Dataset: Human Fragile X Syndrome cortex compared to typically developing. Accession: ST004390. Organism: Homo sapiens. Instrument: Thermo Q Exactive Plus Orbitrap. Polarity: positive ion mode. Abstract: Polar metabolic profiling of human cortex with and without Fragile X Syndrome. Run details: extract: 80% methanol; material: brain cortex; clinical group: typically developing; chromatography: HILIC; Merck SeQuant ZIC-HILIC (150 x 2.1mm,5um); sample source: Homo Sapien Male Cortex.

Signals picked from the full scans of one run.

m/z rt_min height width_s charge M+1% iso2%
96.081 0.10 3.1e4 18 - - -
278.038 0.17 2.8e5 13 - - -
191.085 0.17 2.6e5 10 - - -
236.028 0.17 1.8e5 10 - - -
149.074 0.17 1.6e5 9 - - -
369.084 0.17 1.4e5 12 - - -
280.036 0.17 1.3e5 12 - - -
327.253 0.17 2.8e4 7 - - -
183.186 0.20 3.1e5 12 - - -
74.072 0.20 2.6e5 12 - - -
243.185 0.20 2.2e5 12 - - -
171.157 0.20 4.6e4 10 - - -
88.113 0.20 3.9e4 10 - - -
163.054 0.20 2.9e4 16 - - -
264.196 0.20 2.8e4 18 - - -
136.048 0.20 2.5e4 15 - - -
290.269 0.22 2.8e4 28 - - -
173.165 0.22 2.5e4 16 - - -
168.069 0.24 6.3e5 7 - - -
206.025 0.24 1.6e5 12 - - -
118.091 0.24 5.3e4 35 - - -
152.022 0.24 4.5e4 12 - - -
138.066 0.24 4.0e4 73 - - -
145.979 0.24 3.2e4 7 - - -
79.042 0.24 2.7e4 18 - - -
155.082 0.24 2.6e4 6 - - -
139.112 0.24 2.2e4 9 - - -
195.113 0.27 2.9e4 22 - - -
161.133 0.27 2.5e4 7 - - -
203.184 0.27 2.3e4 12 - - -
213.123 0.27 2.3e4 16 - - -
208.133 0.29 2.3e4 10 - - -
132.102 0.32 4.3e5 26 - - -
101.071 0.32 3.0e4 19 - - -
277.179 0.32 2.9e4 28 - - -
235.080 0.34 2.6e4 7 - - -
97.040 0.34 2.5e4 9 - - -
327.253 0.37 2.5e4 9 - - -
128.046 0.39 3.3e4 28 - - -
209.190 0.39 2.7e4 10 - - -
258.243 0.39 2.4e4 9 - - -
167.093 0.39 2.4e4 15 - - -
93.041 0.41 3.4e4 23 - - -
213.185 0.41 3.0e4 42 - - -
444.404 0.44 1.5e5 25 1 27 -
352.182 0.44 8.3e4 18 - - -
171.157 0.44 5.6e4 29 - - -
436.170 0.44 5.1e4 53 - - -
153.066 0.44 4.6e4 74 - - -
470.420 0.44 4.5e4 41 - - -
231.149 0.44 3.6e4 22 - - -
140.070 0.44 3.5e4 18 - - -
184.170 0.44 3.4e4 20 - - -
148.087 0.44 3.2e4 26 - - -
121.065 0.44 2.7e4 12 - - -
163.098 0.44 2.5e4 9 - - -
216.123 0.44 2.5e4 28 - - -
134.118 0.44 2.4e4 20 - - -
278.038 0.46 3.2e5 7 - - -
423.130 0.46 2.2e5 9 - - -
224.914 0.46 2.0e5 6 - - -
411.094 0.46 1.8e5 10 - - -
274.097 0.46 1.4e5 9 - - -
382.041 0.46 8.7e4 15 - - -
276.096 0.46 4.5e4 12 - - -
291.253 0.46 2.7e4 9 - - -
196.133 0.46 2.5e4 10 - - -
183.070 0.46 2.4e4 18 - - -
369.084 0.49 1.9e5 9 - - -
191.085 0.49 1.8e5 7 - - -
381.120 0.49 1.4e5 15 - - -
149.074 0.49 1.1e5 10 - - -
327.073 0.49 1.1e5 19 - - -
413.092 0.49 9.7e4 18 - - -
174.091 0.49 9.4e4 7 - - -
88.113 0.49 5.0e4 25 - - -
171.155 0.49 4.1e4 10 - - -
203.121 0.49 4.0e4 13 - - -
173.156 0.49 3.9e4 16 - - -
201.147 0.49 3.3e4 15 - - -
371.325 0.49 3.1e4 13 - - -
161.111 0.49 2.4e4 18 - - -
141.066 0.51 3.0e4 32 - - -
117.066 0.51 2.3e4 16 - - -
174.149 0.56 2.6e4 10 - - -
332.185 0.56 2.3e4 7 - - -
610.183 0.56 2.2e4 13 - - -
103.956 0.59 5.4e5 13 - - -
105.954 0.59 2.9e5 6 - - -
186.124 0.59 3.5e4 22 - - -
123.965 0.59 3.4e4 18 - - -
82.014 0.59 3.3e4 72 - - -
211.126 0.59 3.2e4 18 - - -
142.159 0.59 3.0e4 12 - - -
74.072 0.61 2.7e5 7 - - -
87.092 0.61 7.9e4 54 - - -
150.128 0.61 3.1e4 12 - - -
160.170 0.61 3.0e4 19 - - -
93.070 0.61 2.4e4 15 - - -
203.184 0.63 3.4e4 51 - - -
163.054 0.63 3.1e4 47 - - -
181.122 0.63 3.0e4 13 - - -
137.096 0.63 2.9e4 26 - - -
130.164 0.63 2.7e4 12 - - -
147.055 0.66 4.2e4 57 - - -
215.094 0.66 2.9e4 15 - - -
92.058 0.66 2.9e4 23 - - -
536.165 0.68 3.0e4 23 - - -
140.071 0.68 2.8e4 18 - - -
304.175 0.68 2.6e4 10 - - -
149.082 0.71 3.5e4 28 - - -
137.025 0.71 3.5e4 76 - - -
263.081 0.71 3.0e4 31 - - -
225.139 0.71 2.5e4 15 - - -
149.071 0.71 2.2e4 15 - - -
225.123 0.71 2.2e4 7 - - -
264.196 0.73 3.8e4 42 - - -
130.065 0.73 3.4e4 42 - - -
394.300 0.73 3.0e4 19 - - -
160.097 0.73 2.6e4 32 - - -
177.102 0.73 2.1e4 13 - - -
203.107 0.76 2.5e4 9 - - -
161.132 0.78 2.7e4 20 - - -
277.180 0.80 3.1e4 34 - - -
230.248 0.80 2.8e4 35 - - -
170.060 0.80 2.3e4 15 - - -
288.955 0.83 3.8e4 42 - - -
235.080 0.83 3.2e4 20 - - -
173.156 0.83 3.2e4 18 - - -
209.190 0.83 2.9e4 45 - - -
103.956 0.85 6.3e5 6 - - -
105.954 0.85 3.0e5 6 - - -
224.914 0.85 2.1e5 6 - - -
266.284 0.85 4.8e4 50 - - -
148.112 0.85 3.4e4 25 - - -
170.154 0.85 3.4e4 58 - - -
163.098 0.85 3.1e4 26 - - -
186.124 0.85 2.5e4 10 - - -
96.081 0.85 2.5e4 20 - - -
82.066 0.85 2.5e4 25 - - -
213.123 0.85 2.5e4 19 - - -
123.117 0.88 3.7e4 42 - - -
232.040 0.88 3.5e4 13 - - -
179.107 0.88 2.1e4 13 - - -
191.085 0.90 2.7e5 7 - - -
212.106 0.90 4.7e4 44 - - -
165.048 0.90 3.4e4 18 - - -
177.127 0.90 3.0e4 32 - - -
291.253 0.90 2.9e4 23 - - -
167.093 0.90 2.8e4 19 - - -
152.118 0.90 2.7e4 22 - - -
196.133 0.90 2.6e4 29 - - -
105.111 0.93 2.4e5 6 - - -
168.102 0.93 3.1e4 20 - - -
106.087 0.93 2.7e4 39 - - -
405.199 0.95 3.8e4 61 - - -
445.408 0.95 3.4e4 15 - - -
173.165 0.95 2.5e4 23 - - -
128.046 0.95 2.2e4 26 - - -
435.167 0.97 3.0e5 22 - - -
200.143 0.97 2.0e5 9 - - -
198.128 0.97 1.5e5 32 - - -
202.123 0.97 7.2e4 45 - - -
171.157 0.97 6.4e4 7 - - -
197.165 0.97 6.2e4 20 - - -
143.064 0.97 5.0e4 12 - - -
187.107 0.97 4.7e4 20 - - -
214.159 0.97 4.4e4 42 - - -
211.126 0.97 4.1e4 19 - - -
184.189 0.97 4.1e4 38 - - -
121.029 0.97 3.3e4 41 - - -
101.071 0.97 3.3e4 18 - - -
160.103 0.97 3.2e4 13 - - -
174.149 0.97 2.9e4 18 - - -
134.097 0.97 2.9e4 10 - - -
185.128 0.97 2.8e4 7 - - -
150.103 0.97 2.7e4 16 - - -
317.115 0.97 2.5e4 16 - - -
154.098 0.97 2.2e4 16 - - -
149.071 0.97 2.2e4 7 - - -
158.083 1.00 7.3e4 25 - - -
203.121 1.00 4.0e4 34 - - -
140.107 1.00 3.5e4 29 - - -
186.149 1.00 3.3e4 54 - - -
281.247 1.00 3.1e4 42 - - -
95.050 1.00 2.5e4 12 - - -
97.040 1.00 2.4e4 13 - - -
121.065 1.00 2.4e4 35 - - -
327.253 1.00 2.1e4 13 - - -
93.041 1.02 3.5e4 42 - - -
290.269 1.02 3.0e4 41 - - -
274.097 1.05 1.2e5 6 - - -
217.015 1.05 9.2e4 18 - - -
276.096 1.05 5.7e4 12 - - -
123.965 1.05 3.1e4 22 - - -
170.165 1.07 5.2e4 13 - - -
149.082 1.07 3.3e4 20 - - -
215.094 1.07 2.6e4 16 - - -
185.082 1.10 3.6e4 67 - - -
177.055 1.10 3.4e4 41 - - -
